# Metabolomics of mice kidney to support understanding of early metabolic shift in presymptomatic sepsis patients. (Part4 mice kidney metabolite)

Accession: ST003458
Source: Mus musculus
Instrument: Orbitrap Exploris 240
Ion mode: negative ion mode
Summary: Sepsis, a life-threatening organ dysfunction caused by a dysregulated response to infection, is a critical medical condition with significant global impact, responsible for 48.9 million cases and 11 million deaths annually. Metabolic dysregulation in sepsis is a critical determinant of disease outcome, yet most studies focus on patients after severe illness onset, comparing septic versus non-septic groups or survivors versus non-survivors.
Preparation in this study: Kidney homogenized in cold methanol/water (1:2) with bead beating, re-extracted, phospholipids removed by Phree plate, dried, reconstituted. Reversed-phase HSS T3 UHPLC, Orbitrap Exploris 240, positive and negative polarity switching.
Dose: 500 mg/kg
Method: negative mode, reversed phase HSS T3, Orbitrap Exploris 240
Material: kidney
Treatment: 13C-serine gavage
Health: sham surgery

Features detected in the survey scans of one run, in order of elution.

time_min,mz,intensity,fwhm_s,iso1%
0.27,136.910,2.7e5,8,-
0.27,307.856,2.6e5,19,-
0.27,344.866,2.4e5,14,20
0.27,308.864,2.1e5,6,-
0.27,326.830,2.1e5,6,12
0.27,239.903,1.9e5,21,-
0.27,144.943,1.8e5,10,-
0.27,126.881,1.3e5,16,-
0.27,100.905,1.3e5,7,-
0.27,182.897,1.2e5,9,-
0.27,554.720,1.2e5,5,18
0.27,145.941,9.7e4,13,-
0.27,138.907,9.4e4,6,-
0.27,188.933,8.7e4,10,-
0.27,482.790,8.6e4,7,28
0.27,178.880,7.8e4,19,-
0.27,330.888,7.5e4,7,-
0.27,280.869,7.3e4,6,-
0.27,408.789,7.2e4,5,-
0.27,335.862,6.7e4,6,-
0.27,207.919,6.5e4,8,-
0.27,199.936,6.5e4,33,-
0.27,212.882,6.2e4,17,-
0.27,189.932,6.2e4,9,-
0.27,142.947,5.9e4,29,-
0.27,148.919,5.8e4,55,-
0.27,270.866,5.7e4,12,-
0.27,159.887,5.6e4,14,-
0.27,340.854,5.4e4,7,-
0.27,316.870,5.4e4,6,-
0.27,263.866,5.2e4,11,-
0.27,203.906,4.8e4,8,-
0.27,229.937,4.5e4,12,-
0.28,197.940,1.1e5,37,-
0.28,453.786,9.8e4,16,24
0.28,210.885,9.2e4,14,-
0.28,128.878,8.4e4,15,-
0.28,138.860,7.8e4,14,-
0.28,298.835,7.0e4,6,-
0.28,104.929,5.6e4,10,-
0.28,153.900,4.6e4,9,-
0.29,154.947,1.6e5,41,-
0.29,461.795,1.3e5,29,26
0.29,196.941,1.2e5,39,-
0.29,230.766,6.1e4,14,-
0.30,159.869,1.1e5,19,-
0.30,416.797,9.0e4,14,27
0.30,200.933,7.0e4,40,-
0.30,336.835,4.7e4,24,-
0.31,232.764,1.2e5,16,-
0.31,334.838,1.1e5,23,-
0.31,234.761,8.7e4,13,-
0.32,197.890,5.0e4,15,-
0.34,172.938,4.7e4,37,-
0.35,161.926,4.4e4,52,-
0.48,315.864,9.2e4,41,-
0.53,133.907,1.2e5,20,-
0.53,463.794,1.1e5,48,-
0.53,102.934,9.9e4,12,-
0.53,160.893,4.4e4,52,-
0.61,129.936,3.2e5,3,-
0.61,85.947,1.1e5,3,-
0.61,119.908,8.1e4,3,-
0.61,155.910,6.8e4,43,-
0.64,133.907,1.2e5,3,-
0.66,102.934,8.4e4,13,-
0.67,87.925,4.6e4,53,-
0.69,136.902,5.2e4,43,-
0.70,123.902,1.7e5,12,-
0.70,169.907,7.8e4,44,-
0.74,187.874,2.3e5,38,-
0.74,123.878,1.2e5,36,-
0.75,219.863,2.0e5,35,-
0.75,226.900,7.1e4,41,-
0.75,255.822,5.6e4,38,-
0.76,150.876,4.3e4,31,-
0.77,119.908,6.0e4,7,-
0.80,116.929,2.8e5,53,-
0.80,257.819,5.6e4,39,-
0.81,129.867,1.7e5,37,-
0.81,189.871,1.6e5,36,-
0.81,238.875,1.4e5,34,-
0.81,143.884,1.1e5,36,-
0.81,210.879,7.6e4,27,-
0.81,240.872,5.8e4,33,-
0.82,163.847,2.3e5,33,-
0.82,161.850,2.1e5,33,-
0.82,223.902,1.5e5,40,-
0.82,213.873,1.1e5,32,-
0.82,293.885,1.0e5,27,-
0.82,122.894,6.1e4,35,-
0.84,156.895,4.2e4,15,-
0.85,153.913,1.9e5,44,-
0.85,237.930,4.9e4,55,-
0.86,102.934,8.3e4,10,-
0.87,133.907,1.3e5,15,-
0.87,220.909,8.3e4,40,-
0.87,145.881,7.0e4,37,-
0.89,199.899,2.3e5,43,-
0.89,91.912,1.1e5,45,-
